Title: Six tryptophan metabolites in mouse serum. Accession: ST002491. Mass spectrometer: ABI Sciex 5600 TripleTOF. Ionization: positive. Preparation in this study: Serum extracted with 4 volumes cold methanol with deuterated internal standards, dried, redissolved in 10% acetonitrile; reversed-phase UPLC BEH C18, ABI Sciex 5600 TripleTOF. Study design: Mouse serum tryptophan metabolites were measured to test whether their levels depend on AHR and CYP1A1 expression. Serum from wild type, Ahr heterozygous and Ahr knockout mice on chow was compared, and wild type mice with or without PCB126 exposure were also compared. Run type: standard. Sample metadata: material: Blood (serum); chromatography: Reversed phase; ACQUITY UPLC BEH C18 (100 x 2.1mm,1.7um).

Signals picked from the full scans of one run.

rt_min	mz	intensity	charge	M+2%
14.42	820.5752	1.8e3	-	-
14.42	720.5926	1.7e3	-	-
14.46	421.7627	6.2e3	-	-
14.46	830.5629	3.0e3	-	-
14.46	802.5510	2.3e3	-	-
14.46	892.5298	1.6e3	-	-
14.46	424.7762	1.5e3	-	-
14.46	800.5977	1.3e3	-	-
14.51	815.5565	5.0e3	2	-
14.51	840.5609	2.0e3	-	-
14.51	796.6194	1.9e3	-	-
14.51	777.5654	1.4e3	-	-
14.51	446.7579	1.1e3	2	-
14.55	797.5872	4.5e3	-	-
14.55	339.1821	3.1e3	-	-
14.55	827.5586	3.1e3	-	-
14.55	795.5707	2.7e3	-	-
14.55	818.8527	2.7e3	1	-
14.55	860.6152	2.5e3	-	-
14.55	827.0723	2.3e3	-	-
14.55	759.6512	1.2e3	-	-
14.59	809.5832	3.2e4	-	-
14.59	795.6029	4.6e3	-	-
14.59	770.6050	4.1e3	-	-
14.59	839.5551	2.5e3	2	-
14.59	920.2126	1.8e3	-	-
14.59	184.0729	1.4e3	-	-
14.63	842.9735	4.2e3	1	-
14.63	758.5668	3.9e3	-	-
14.63	469.1879	3.7e3	-	-
14.63	337.1661	3.6e3	1	-
14.63	850.5602	3.2e3	-	-
14.63	809.0806	3.0e3	-	-
14.63	822.6192	2.5e3	-	-
14.63	420.2650	2.2e3	-	-
14.63	434.7619	2.0e3	-	-
14.63	434.2633	1.9e3	-	-
14.63	753.5646	1.8e3	-	-
14.68	796.6028	5.3e3	-	-
14.68	798.0879	3.8e3	-	-
